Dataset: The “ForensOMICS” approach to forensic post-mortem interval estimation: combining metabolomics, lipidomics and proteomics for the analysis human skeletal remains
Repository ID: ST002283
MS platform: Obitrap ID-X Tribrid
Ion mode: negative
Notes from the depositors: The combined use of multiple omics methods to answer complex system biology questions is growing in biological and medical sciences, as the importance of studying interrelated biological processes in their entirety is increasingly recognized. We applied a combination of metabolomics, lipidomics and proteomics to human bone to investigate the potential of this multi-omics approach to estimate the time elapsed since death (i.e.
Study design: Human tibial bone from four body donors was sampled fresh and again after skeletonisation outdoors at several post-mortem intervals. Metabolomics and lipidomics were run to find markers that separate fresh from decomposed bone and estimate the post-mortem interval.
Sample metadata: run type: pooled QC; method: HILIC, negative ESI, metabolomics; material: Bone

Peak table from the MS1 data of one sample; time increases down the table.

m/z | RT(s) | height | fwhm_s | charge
1042.760 | 550 | 4.8e4 | 16 | 1
1005.763 | 550 | 4.8e4 | 8 | -
1040.744 | 550 | 4.7e4 | 6 | -
709.541 | 550 | 2.0e5 | 6 | 1
1034.758 | 550 | 6.3e4 | 5 | -
1107.722 | 550 | 5.4e4 | 14 | -
833.451 | 550 | 4.9e4 | 5 | -
726.623 | 552 | 1.3e5 | 9 | 1
867.652 | 552 | 1.2e5 | 7 | 1
1103.712 | 552 | 6.3e4 | 12 | 1
1061.743 | 552 | 1.6e5 | 17 | -
922.656 | 552 | 1.3e5 | 5 | 1
844.639 | 552 | 1.2e5 | 6 | 1
921.595 | 552 | 4.8e4 | 5 | -
997.730 | 553 | 2.6e5 | 41 | -
871.687 | 553 | 2.3e5 | 5 | 1
1036.733 | 553 | 1.5e5 | 16 | 1
696.612 | 553 | 1.1e5 | 6 | 1
959.713 | 553 | 7.8e4 | 19 | -
626.571 | 553 | 7.2e4 | 4 | 1
1024.757 | 553 | 5.6e4 | 33 | -
979.700 | 553 | 5.4e4 | 7 | 1
928.683 | 553 | 7.0e4 | 8 | -
596.560 | 554 | 5.2e4 | 4 | -
940.711 | 555 | 2.1e5 | 18 | -
1004.721 | 555 | 1.9e5 | 6 | 1
896.641 | 555 | 1.4e5 | 5 | 1
1043.733 | 555 | 7.3e4 | 16 | -
1034.713 | 555 | 7.0e4 | 5 | -
818.625 | 555 | 1.4e5 | 5 | 1
927.679 | 555 | 1.2e5 | 8 | -
1059.727 | 555 | 8.8e4 | 13 | -
955.707 | 557 | 1.0e5 | 19 | 1
901.662 | 557 | 9.4e4 | 6 | 1
1033.710 | 557 | 7.8e4 | 12 | -
1082.711 | 557 | 5.7e4 | 14 | -
612.547 | 557 | 4.7e4 | 4 | -
1060.732 | 557 | 6.1e4 | 7 | -
771.611 | 558 | 6.7e4 | 5 | 1
752.547 | 559 | 1.4e5 | 5 | -
692.577 | 559 | 1.2e5 | 5 | 1
768.594 | 559 | 1.0e5 | 5 | 1
677.581 | 559 | 8.3e4 | 5 | 1
1113.736 | 559 | 6.7e4 | 8 | 1
706.557 | 559 | 2.1e5 | 5 | 1
714.622 | 559 | 1.3e5 | 7 | 1
717.597 | 559 | 8.8e4 | 6 | 1
654.600 | 559 | 7.0e4 | 4 | 1
704.596 | 559 | 6.0e4 | 9 | -
1044.737 | 559 | 4.9e4 | 7 | -
804.580 | 560 | 2.3e5 | 5 | 1
1002.764 | 560 | 1.6e5 | 49 | -
729.612 | 560 | 1.3e5 | 4 | 1
674.607 | 560 | 1.1e5 | 6 | 1
712.607 | 560 | 6.0e4 | 5 | 1
592.564 | 560 | 5.2e4 | 5 | -
820.560 | 560 | 4.7e4 | 6 | 1
831.705 | 560 | 4.7e4 | 7 | 1
1180.790 | 560 | 2.2e5 | 5 | 1
703.597 | 562 | 6.0e4 | 5 | -
732.574 | 562 | 2.0e5 | 5 | 1
835.645 | 562 | 6.7e4 | 3 | -
1017.754 | 563 | 1.7e5 | 34 | -
981.645 | 563 | 1.3e5 | 5 | 1
975.629 | 563 | 1.1e5 | 5 | 1
778.563 | 563 | 1.0e5 | 6 | 1
785.648 | 563 | 6.0e4 | 6 | 1
670.597 | 563 | 5.9e4 | 6 | -
1043.616 | 563 | 5.0e4 | 5 | 1
1001.759 | 563 | 2.1e5 | 52 | -
953.706 | 563 | 9.8e4 | 12 | 1
1049.633 | 563 | 5.4e4 | 5 | 1
998.734 | 564 | 1.8e5 | 41 | -
727.643 | 564 | 1.4e5 | 5 | -
981.756 | 566 | 2.3e5 | 18 | 1
1008.775 | 566 | 2.2e5 | 19 | -
761.623 | 566 | 2.1e5 | 4 | 1
783.644 | 566 | 8.5e4 | 5 | 1
858.611 | 566 | 6.0e4 | 5 | -
880.606 | 566 | 6.9e4 | 5 | 1
859.613 | 566 | 5.8e4 | 4 | -
1028.779 | 566 | 5.3e4 | 37 | -
875.605 | 566 | 5.0e4 | 7 | -
932.723 | 567 | 2.1e5 | 20 | -
1019.769 | 567 | 1.0e5 | 8 | -
759.521 | 567 | 8.3e4 | 65 | -
520.908 | 567 | 7.0e4 | 22 | -
875.684 | 567 | 5.7e4 | 6 | 1
868.643 | 567 | 5.5e4 | 13 | 1
582.878 | 567 | 1.2e5 | 30 | -
650.866 | 567 | 6.6e4 | 21 | -
894.663 | 568 | 1.1e5 | 12 | -
939.748 | 568 | 5.2e4 | 16 | -
644.848 | 568 | 9.9e4 | 16 | -
713.413 | 568 | 8.3e4 | 64 | -
1020.773 | 568 | 5.4e4 | 8 | -
442.892 | 568 | 5.2e4 | 15 | -
830.669 | 568 | 5.1e4 | 5 | -
492.897 | 569 | 8.8e4 | 33 | -
728.642 | 569 | 8.2e4 | 9 | 1
1004.779 | 569 | 7.1e4 | 43 | -
908.724 | 570 | 9.4e4 | 15 | -
893.662 | 570 | 1.2e5 | 11 | -
1027.775 | 570 | 7.9e4 | 43 | -
1006.796 | 571 | 6.7e4 | 5 | -
667.605 | 571 | 5.7e4 | 9 | -
1000.749 | 571 | 2.4e5 | 29 | -
700.599 | 571 | 2.2e5 | 5 | 1
1033.788 | 571 | 2.0e5 | 18 | 1
1025.762 | 571 | 1.3e5 | 27 | 1
740.637 | 571 | 9.5e4 | 6 | 1
727.622 | 571 | 9.2e4 | 11 | -
560.884 | 571 | 6.1e4 | 19 | -
704.617 | 571 | 5.6e4 | 5 | -
760.524 | 571 | 5.5e4 | 43 | -
1011.765 | 571 | 5.3e4 | 14 | -
1008.710 | 572 | 1.2e5 | 5 | 1
874.695 | 572 | 9.3e4 | 5 | -
1154.710 | 572 | 7.3e4 | 5 | 1
1148.695 | 572 | 5.1e4 | 4 | 1
630.557 | 572 | 8.7e4 | 5 | 1
895.666 | 572 | 6.1e4 | 12 | -
778.615 | 572 | 5.9e4 | 5 | 1
572.849 | 572 | 5.3e4 | 20 | -
657.576 | 572 | 5.1e4 | 6 | -
965.763 | 573 | 2.4e5 | 13 | 1
693.620 | 573 | 8.7e4 | 8 | -
681.506 | 573 | 6.2e4 | 28 | -
824.610 | 573 | 4.6e4 | 12 | -
910.656 | 574 | 7.4e4 | 4 | -
832.642 | 574 | 6.5e4 | 5 | -
958.737 | 574 | 1.8e5 | 20 | -
708.612 | 574 | 1.2e5 | 6 | 1
674.583 | 574 | 9.8e4 | 5 | 1
439.282 | 574 | 5.0e4 | 18 | -
695.592 | 575 | 2.2e5 | 5 | 1
746.589 | 575 | 8.8e4 | 5 | -
844.675 | 575 | 7.7e4 | 5 | -
847.685 | 575 | 6.5e4 | 4 | 1
638.831 | 575 | 5.6e4 | 17 | -
627.558 | 575 | 5.6e4 | 5 | -
792.577 | 575 | 5.3e4 | 3 | 1
919.670 | 575 | 7.1e4 | 5 | 1
985.747 | 575 | 5.6e4 | 12 | -
698.583 | 575 | 4.7e4 | 5 | -
983.752 | 576 | 6.6e4 | 21 | -
946.696 | 577 | 1.1e5 | 13 | -
885.703 | 577 | 2.3e5 | 6 | 1
726.622 | 577 | 1.8e5 | 5 | -
704.594 | 577 | 1.8e5 | 5 | 1
716.594 | 577 | 7.1e4 | 5 | 1
782.610 | 577 | 7.0e4 | 5 | 1
645.558 | 577 | 4.9e4 | 5 | -
731.612 | 577 | 4.8e4 | 4 | -
682.595 | 578 | 1.5e5 | 6 | 1
1021.787 | 578 | 6.2e4 | 28 | -
969.750 | 578 | 1.6e5 | 20 | 1
1063.758 | 579 | 4.8e4 | 16 | -
720.571 | 579 | 7.4e4 | 7 | -
1057.632 | 580 | 2.4e5 | 6 | 1
1063.648 | 580 | 1.8e5 | 6 | 1
1017.794 | 580 | 1.5e5 | 14 | 1
876.677 | 580 | 8.7e4 | 5 | -
985.633 | 580 | 8.5e4 | 6 | 1
704.618 | 580 | 8.4e4 | 5 | 1
730.524 | 580 | 8.0e4 | 3 | 1
1193.606 | 580 | 5.5e4 | 6 | 1
911.653 | 580 | 5.4e4 | 4 | 1
799.662 | 581 | 2.5e5 | 5 | 1
872.679 | 581 | 2.1e5 | 5 | 1
917.646 | 581 | 1.6e5 | 6 | 1
973.665 | 581 | 1.4e5 | 6 | 1
793.653 | 581 | 1.0e5 | 5 | 1
1006.796 | 581 | 8.4e4 | 16 | -
1131.636 | 581 | 5.7e4 | 6 | 1
1041.653 | 581 | 5.4e4 | 6 | 1
742.654 | 581 | 1.2e5 | 5 | 1
1125.619 | 581 | 1.1e5 | 6 | 1
640.586 | 581 | 9.2e4 | 5 | -
1047.765 | 581 | 9.1e4 | 8 | 1
747.594 | 581 | 5.9e4 | 12 | -
771.636 | 583 | 1.5e5 | 5 | 1
674.607 | 583 | 8.6e4 | 4 | 1
930.613 | 583 | 6.8e4 | 24 | -
712.643 | 584 | 7.0e4 | 4 | 1
1020.768 | 584 | 4.7e4 | 10 | -
1003.774 | 584 | 1.2e5 | 41 | -
1043.772 | 584 | 5.3e4 | 28 | 1
748.620 | 585 | 1.6e5 | 4 | 1
992.743 | 585 | 1.1e5 | 12 | -
714.415 | 585 | 4.7e4 | 42 | 1
796.594 | 586 | 1.3e5 | 12 | -
997.779 | 586 | 8.3e4 | 16 | -
648.591 | 586 | 6.8e4 | 5 | -
1022.789 | 586 | 4.7e4 | 36 | -
929.703 | 586 | 2.4e5 | 8 | -
1019.769 | 586 | 6.6e4 | 13 | -
483.326 | 586 | 5.2e4 | 14 | -
797.591 | 587 | 1.1e5 | 13 | -
917.705 | 587 | 6.9e4 | 8 | 1
1005.792 | 588 | 1.3e5 | 14 | -
926.732 | 588 | 9.1e4 | 12 | -
869.663 | 588 | 4.9e4 | 10 | -
744.626 | 588 | 7.0e4 | 4 | -
943.723 | 588 | 6.3e4 | 13 | 1
754.654 | 589 | 1.5e5 | 5 | 1
909.735 | 589 | 1.1e5 | 17 | 1
693.537 | 589 | 8.5e4 | 57 | -
992.659 | 589 | 4.9e4 | 6 | 1
940.710 | 589 | 4.9e4 | 10 | -
846.656 | 590 | 2.2e5 | 4 | 1
924.672 | 590 | 1.8e5 | 5 | 1
966.727 | 590 | 1.2e5 | 12 | -
724.643 | 590 | 7.9e4 | 5 | 1
712.836 | 590 | 5.9e4 | 15 | -
624.592 | 591 | 4.7e4 | 5 | -
697.799 | 592 | 1.2e5 | 5 | -
687.493 | 592 | 1.2e5 | 5 | -
654.602 | 592 | 8.0e4 | 4 | 1
705.594 | 592 | 7.8e4 | 3 | 1
688.482 | 592 | 5.5e4 | 3 | -
800.642 | 592 | 5.1e4 | 5 | -
698.627 | 592 | 1.8e5 | 6 | 1
758.594 | 592 | 1.3e5 | 4 | 1
726.538 | 592 | 1.0e5 | 4 | 1
690.602 | 592 | 7.8e4 | 4 | -
736.643 | 592 | 4.8e4 | 4 | -
646.610 | 593 | 2.3e5 | 5 | 1
822.574 | 593 | 2.3e5 | 5 | 1
786.626 | 593 | 1.5e5 | 4 | 1
828.591 | 593 | 1.2e5 | 5 | 1
750.575 | 593 | 1.1e5 | 5 | 1
840.563 | 593 | 8.0e4 | 69 | 1
940.793 | 593 | 7.8e4 | 4 | 1
696.612 | 595 | 1.1e5 | 4 | 1
640.578 | 595 | 1.0e5 | 5 | 1
864.611 | 595 | 5.7e4 | 5 | -
664.587 | 595 | 4.8e4 | 5 | -
682.629 | 595 | 2.1e5 | 4 | 1
745.628 | 595 | 1.9e5 | 5 | 1
842.615 | 595 | 8.9e4 | 4 | 1
858.595 | 595 | 7.2e4 | 5 | -
679.578 | 595 | 5.3e4 | 4 | 1
914.779 | 595 | 5.2e4 | 5 | -
832.665 | 595 | 5.0e4 | 6 | -
620.595 | 596 | 1.4e5 | 4 | 1
796.558 | 596 | 1.3e5 | 5 | 1
802.579 | 596 | 1.2e5 | 5 | -
982.739 | 596 | 9.5e4 | 22 | -
879.695 | 596 | 7.9e4 | 7 | -
732.578 | 596 | 7.3e4 | 6 | -
880.695 | 596 | 7.2e4 | 5 | -
724.559 | 596 | 6.6e4 | 5 | 1
1021.772 | 596 | 6.1e4 | 3 | -
700.521 | 596 | 6.0e4 | 5 | -
767.649 | 596 | 5.1e4 | 5 | -
1077.775 | 596 | 4.9e4 | 6 | 1
705.612 | 596 | 1.4e5 | 5 | 1
661.765 | 596 | 6.1e4 | 4 | -
671.492 | 596 | 6.1e4 | 5 | -
708.607 | 596 | 4.9e4 | 7 | -
719.639 | 596 | 4.9e4 | 8 | -
702.520 | 597 | 5.5e4 | 4 | 1
873.703 | 597 | 2.0e5 | 5 | 1
895.676 | 597 | 1.9e5 | 12 | 1
718.635 | 599 | 7.1e4 | 7 | -
840.651 | 600 | 2.4e5 | 5 | 1
726.659 | 600 | 2.1e5 | 5 | 1
789.654 | 600 | 7.2e4 | 5 | 1
577.529 | 600 | 1.0e5 | 4 | 1
967.778 | 602 | 8.7e4 | 9 | 1
356.922 | 602 | 9.3e4 | 157 | -
974.728 | 603 | 1.5e5 | 13 | -
696.604 | 603 | 1.4e5 | 5 | -
981.735 | 603 | 1.1e5 | 33 | -
723.624 | 603 | 5.7e4 | 10 | -
768.670 | 604 | 5.6e4 | 5 | 1
684.604 | 605 | 1.4e5 | 4 | -
416.282 | 606 | 6.8e4 | 32 | -
738.659 | 607 | 1.2e5 | 5 | 1
685.607 | 607 | 9.7e4 | 7 | -
658.589 | 608 | 1.6e5 | 4 | 1
729.634 | 609 | 1.0e5 | 5 | 1
780.630 | 609 | 1.2e5 | 5 | 1
941.740 | 610 | 7.2e4 | 9 | 1
981.790 | 611 | 5.4e4 | 12 | 1
700.599 | 611 | 1.6e5 | 5 | 1
757.461 | 611 | 7.0e4 | 44 | -
794.595 | 612 | 1.9e5 | 5 | -
732.625 | 612 | 1.2e5 | 5 | 1
714.538 | 612 | 5.1e4 | 5 | -
719.628 | 613 | 8.8e4 | 4 | 1
946.740 | 613 | 7.7e4 | 11 | -
634.611 | 613 | 6.0e4 | 5 | -
716.537 | 613 | 5.1e4 | 5 | -
504.862 | 613 | 7.8e4 | 43 | -
650.866 | 613 | 6.7e4 | 17 | -
810.575 | 613 | 5.8e4 | 4 | 1
746.595 | 613 | 5.8e4 | 4 | 1
492.897 | 614 | 9.0e4 | 137 | 1
774.624 | 614 | 5.7e4 | 7 | 1
755.460 | 614 | 1.8e5 | 66 | -
887.719 | 614 | 1.5e5 | 6 | 1
945.736 | 615 | 1.3e5 | 10 | -
786.680 | 616 | 1.9e5 | 5 | 1
953.760 | 616 | 1.4e5 | 13 | 1
776.651 | 616 | 8.2e4 | 5 | 1
897.692 | 618 | 2.3e5 | 12 | 1
1037.819 | 618 | 1.0e5 | 14 | -
937.765 | 618 | 1.6e5 | 17 | 1
964.785 | 618 | 9.7e4 | 18 | -
676.622 | 619 | 7.8e4 | 6 | 1
881.704 | 619 | 6.8e4 | 11 | -
782.685 | 620 | 7.3e4 | 4 | 1
926.711 | 624 | 2.0e5 | 10 | -
1038.822 | 624 | 9.7e4 | 14 | 1
817.725 | 624 | 9.3e4 | 6 | 1
682.633 | 624 | 2.4e5 | 5 | 1
704.654 | 624 | 7.1e4 | 5 | 1
710.620 | 625 | 1.2e5 | 5 | -
659.632 | 625 | 4.6e4 | 9 | 1
726.659 | 625 | 2.0e5 | 5 | 1
954.649 | 625 | 1.7e5 | 91 | -
652.623 | 625 | 1.7e5 | 5 | 1
833.652 | 625 | 1.5e5 | 68 | -
838.615 | 625 | 1.0e5 | 71 | -
938.628 | 625 | 1.0e5 | 11 | -
792.608 | 625 | 8.9e4 | 42 | -
986.770 | 625 | 8.1e4 | 23 | -
823.540 | 625 | 6.2e4 | 64 | -
914.603 | 625 | 5.7e4 | 11 | -
976.743 | 626 | 1.9e5 | 14 | -
746.641 | 626 | 1.4e5 | 5 | 1
843.741 | 626 | 7.7e4 | 15 | -
824.657 | 626 | 7.2e4 | 4 | -
983.752 | 627 | 1.8e5 | 33 | 1
791.605 | 628 | 1.7e5 | 68 | -
766.576 | 628 | 1.4e5 | 88 | -
912.603 | 628 | 1.3e5 | 84 | 1
760.611 | 628 | 1.1e5 | 6 | 1
668.610 | 628 | 9.6e4 | 6 | 1
830.607 | 628 | 9.1e4 | 5 | -
692.618 | 628 | 7.8e4 | 6 | 1
724.644 | 628 | 7.4e4 | 5 | 1
719.566 | 628 | 6.8e4 | 15 | -
895.579 | 628 | 6.5e4 | 12 | -
844.744 | 628 | 5.5e4 | 4 | -
648.625 | 628 | 2.3e5 | 5 | 1
788.641 | 628 | 1.4e5 | 5 | 1
752.591 | 628 | 9.2e4 | 5 | 1
728.554 | 628 | 5.9e4 | 7 | 1
824.590 | 629 | 2.2e5 | 5 | 1
985.765 | 629 | 1.4e5 | 24 | -
733.644 | 629 | 1.9e5 | 5 | 1
730.552 | 629 | 7.8e4 | 6 | 1
707.610 | 629 | 6.6e4 | 5 | 1
778.593 | 629 | 4.7e4 | 10 | -
689.484 | 630 | 8.7e4 | 5 | -
699.840 | 630 | 8.6e4 | 5 | -
1044.699 | 630 | 5.5e4 | 15 | -
942.809 | 630 | 5.5e4 | 6 | 1
860.697 | 630 | 5.3e4 | 4 | 1
1021.824 | 630 | 1.0e5 | 13 | -
800.695 | 631 | 1.4e5 | 5 | 1
756.462 | 631 | 1.3e5 | 62 | -
797.506 | 631 | 9.6e4 | 72 | 1
790.666 | 631 | 6.0e4 | 4 | -
359.261 | 631 | 5.9e4 | 12 | -
677.549 | 632 | 1.8e5 | 5 | 1
1022.828 | 632 | 6.7e4 | 13 | -
692.654 | 632 | 6.3e4 | 4 | 1
917.742 | 634 | 5.7e4 | 10 | 1
943.757 | 634 | 1.1e5 | 10 | 1
605.561 | 635 | 4.9e4 | 5 | -
947.751 | 636 | 9.4e4 | 12 | 1
877.553 | 637 | 4.7e4 | 35 | -
725.639 | 638 | 8.6e4 | 5 | 1
766.690 | 638 | 6.4e4 | 6 | 1
686.620 | 639 | 2.0e5 | 5 | 1
713.639 | 640 | 6.1e4 | 6 | 1
740.675 | 641 | 2.1e5 | 5 | 1
909.733 | 641 | 1.2e5 | 15 | 1
730.646 | 641 | 5.5e4 | 6 | 1
770.685 | 642 | 9.6e4 | 6 | 1
899.707 | 642 | 5.5e4 | 12 | 1
692.654 | 642 | 4.6e4 | 5 | 1
953.741 | 646 | 2.4e5 | 15 | -
988.787 | 648 | 1.4e5 | 18 | -
954.742 | 648 | 1.4e5 | 13 | 1
978.758 | 649 | 1.3e5 | 17 | 1
844.700 | 649 | 5.3e4 | 5 | 1
1011.783 | 649 | 4.7e4 | 16 | 1
987.783 | 650 | 2.1e5 | 17 | -
756.545 | 650 | 9.0e4 | 47 | -
755.544 | 652 | 1.8e5 | 45 | -
891.762 | 652 | 1.6e5 | 5 | 1
754.547 | 653 | 2.0e5 | 48 | -
819.740 | 653 | 8.8e4 | 5 | 1
977.756 | 653 | 8.3e4 | 23 | -
781.683 | 653 | 5.9e4 | 5 | 1
